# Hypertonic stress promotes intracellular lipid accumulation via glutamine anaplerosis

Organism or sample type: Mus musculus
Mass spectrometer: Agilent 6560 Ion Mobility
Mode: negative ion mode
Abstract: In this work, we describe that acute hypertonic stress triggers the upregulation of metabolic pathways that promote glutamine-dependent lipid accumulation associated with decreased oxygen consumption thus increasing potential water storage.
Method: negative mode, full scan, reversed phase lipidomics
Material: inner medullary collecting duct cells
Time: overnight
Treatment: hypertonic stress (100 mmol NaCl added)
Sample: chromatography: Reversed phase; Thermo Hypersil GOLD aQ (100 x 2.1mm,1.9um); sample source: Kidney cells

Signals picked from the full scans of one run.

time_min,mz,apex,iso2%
9.38,241.0076,1.2e4,-
9.38,395.0116,1.2e4,-
9.38,461.0188,1.1e4,-
9.38,479.0209,1.1e4,-
9.38,315.0071,1.1e4,-
9.38,273.0151,1.1e4,-
9.38,365.0122,1.1e4,-
9.38,305.0201,9.9e3,-
9.38,425.0141,9.2e3,-
9.40,562.3876,1.4e4,-
9.40,357.0047,1.4e4,-
9.40,242.9879,1.1e4,-
9.40,298.9945,1.1e4,-
9.40,409.0108,1.1e4,-
9.40,230.9872,1.0e4,-
9.40,263.0025,9.6e3,-
9.40,271.0020,9.2e3,-
9.40,327.0079,8.8e3,-
9.40,299.0121,8.8e3,-
9.40,243.0045,8.0e3,-
9.41,836.5648,1.2e4,-
9.41,451.0161,1.2e4,-
9.41,495.0206,1.2e4,-
9.41,245.0025,9.4e3,-
9.41,311.0054,8.2e3,-
9.43,820.5688,1.0e4,-
9.43,222.9993,8.0e3,-
9.45,285.0002,1.2e4,-
9.46,369.0078,1.2e4,-
9.46,393.0112,9.9e3,-
9.48,359.0043,1.2e4,-
9.48,335.0059,1.1e4,-
9.50,369.0041,1.3e4,-
9.50,593.0304,1.1e4,-
9.50,457.0157,1.1e4,-
9.50,778.5030,1.1e4,-
9.50,539.0250,1.0e4,-
9.50,681.0359,9.9e3,-
9.50,817.0491,9.0e3,-
9.50,158.9773,7.9e3,-
9.51,173.0454,1.2e4,-
9.51,111.0451,1.1e4,-
9.51,715.0398,1.1e4,-
9.51,549.0231,1.1e4,-
9.51,657.0355,1.1e4,-
9.51,693.0374,1.1e4,-
9.51,737.0418,1.0e4,-
9.51,683.0371,1.0e4,-
9.51,765.0442,1.0e4,-
9.51,441.0134,1.0e4,-
9.51,787.0456,9.7e3,-
9.51,779.0456,9.7e3,-
9.51,635.0336,9.6e3,-
9.51,805.0465,9.6e3,-
9.51,219.0041,9.2e3,-
9.51,305.0209,9.0e3,-
9.51,218.9879,8.7e3,-
9.51,911.0570,8.5e3,-
9.51,935.0582,8.3e3,-
9.51,959.0612,7.9e3,-
9.53,495.4416,1.6e4,-
9.53,139.0067,1.6e4,-
9.53,483.0181,1.2e4,-
9.53,381.0094,1.2e4,-
9.53,537.0226,1.2e4,-
9.53,363.0123,1.1e4,-
9.53,431.2277,1.1e4,-
9.53,407.0109,1.1e4,-
9.53,619.0305,1.1e4,-
9.53,709.0377,1.1e4,-
9.53,687.0381,1.0e4,-
9.53,631.0301,1.0e4,-
9.53,185.0815,1.0e4,-
9.53,725.0397,1.0e4,-
9.53,741.0409,1.0e4,-
9.53,621.0330,9.9e3,-
9.53,769.0446,9.8e3,-
9.53,503.0190,9.7e3,-
9.53,771.0446,9.6e3,-
9.53,717.0410,9.4e3,-
9.53,853.0512,9.2e3,-
9.53,479.4464,9.2e3,-
9.53,761.0439,9.2e3,-
9.53,809.0469,9.0e3,-
9.53,849.0519,8.9e3,-
9.53,127.0400,8.8e3,-
9.53,565.5176,8.7e3,-
9.53,893.0551,8.7e3,-
9.53,863.0531,8.6e3,-
9.53,445.2428,8.4e3,-
9.53,875.0531,8.4e3,-
9.55,185.0278,2.2e4,-
9.55,917.5403,1.3e4,-
9.55,591.0297,1.2e4,-
9.55,489.2723,1.2e4,-
9.55,265.1477,1.2e4,-
9.55,595.0274,1.2e4,-
9.55,525.0248,1.1e4,-
9.55,569.0260,1.1e4,-
9.55,659.0341,1.1e4,-
9.55,675.0367,1.1e4,-
9.55,493.0213,1.1e4,-
9.55,397.2063,1.1e4,-
9.55,329.1600,1.1e4,-
9.55,713.0382,1.1e4,-
9.55,753.0434,1.0e4,-
9.55,733.0415,1.0e4,-
9.55,689.0381,1.0e4,-
9.55,755.0423,1.0e4,-
9.55,573.0279,1.0e4,-
9.55,677.0347,1.0e4,-
9.55,783.0455,9.9e3,-
9.55,701.0387,9.9e3,-
9.55,767.0450,9.9e3,-
9.55,387.2017,9.9e3,-
9.55,821.0483,9.8e3,-
9.55,653.0355,9.8e3,-
9.55,571.0279,9.8e3,-
9.55,797.0470,9.7e3,-
9.55,803.0471,9.4e3,-
9.55,793.0462,9.4e3,-
9.55,762.5082,9.3e3,-
9.55,749.0434,9.3e3,-
9.55,819.0478,9.1e3,-
9.55,855.0509,9.0e3,-
9.55,491.2807,8.8e3,-
9.55,871.0526,8.7e3,-
9.55,299.1495,8.7e3,-
9.55,857.0511,8.6e3,-
9.55,899.0552,8.4e3,-
9.55,939.0590,8.0e3,-
9.55,505.2635,7.9e3,-
9.56,1270.7608,1.9e4,-
9.56,1253.7710,1.6e4,-
9.56,155.0713,1.4e4,-
9.56,459.2295,1.3e4,-
9.56,846.5854,1.3e4,-
9.56,577.0274,1.2e4,-
9.56,499.0193,1.2e4,-
9.56,613.0285,1.2e4,-
9.56,531.0216,1.1e4,-
9.56,373.1860,1.1e4,-
9.56,557.0267,1.1e4,-
9.56,535.0223,1.1e4,-
9.56,695.0360,1.1e4,-
9.56,641.0334,1.1e4,-
9.56,665.0356,1.0e4,-
9.56,403.1964,1.0e4,-
9.56,649.0331,1.0e4,-
9.56,723.0403,1.0e4,-
9.56,711.0384,1.0e4,-
9.56,671.0369,9.9e3,-
9.56,287.1163,9.9e3,-
9.56,801.0469,9.8e3,-
9.56,415.2326,9.8e3,-
9.56,699.0384,9.7e3,-
9.56,807.0473,9.7e3,-
9.56,745.0409,9.6e3,-
9.56,831.0503,9.6e3,-
9.56,617.0304,9.6e3,-
9.56,743.0414,9.5e3,-
9.56,593.5136,9.5e3,-
9.56,553.4825,9.5e3,-
9.56,231.0869,9.4e3,-
9.56,777.0439,9.4e3,-
9.56,847.0515,9.4e3,-
9.56,523.4722,9.3e3,-
9.56,799.0476,9.2e3,-
9.56,825.0488,8.9e3,-
9.56,827.0491,8.8e3,-
9.56,813.0489,8.8e3,-
9.56,891.0546,8.8e3,-
9.56,453.3947,8.7e3,-
9.56,961.0611,8.5e3,-
9.56,909.0565,8.3e3,-
9.56,877.0537,8.3e3,-
9.56,897.0553,8.3e3,-
9.56,931.0574,8.2e3,-
9.56,943.0592,8.2e3,-
9.56,949.0593,8.0e3,-
9.56,129.0556,7.9e3,-
9.56,1055.0685,7.8e3,-
9.56,953.0600,7.8e3,-
9.58,559.0267,1.2e4,-
9.58,463.0175,1.1e4,-
9.58,583.0287,1.1e4,-
9.58,669.0354,1.1e4,-
9.58,623.0324,1.1e4,-
9.58,475.0193,1.1e4,-
9.58,789.0460,1.0e4,-
9.58,523.0218,1.0e4,-
9.58,735.0427,1.0e4,-
9.58,721.0410,1.0e4,-
9.58,751.0430,9.5e3,-
9.58,345.1553,9.3e3,-
9.58,357.1901,9.3e3,-
9.58,839.0495,9.0e3,-
9.58,887.0539,8.8e3,-
9.58,867.0530,8.6e3,-
9.58,907.0563,8.5e3,-
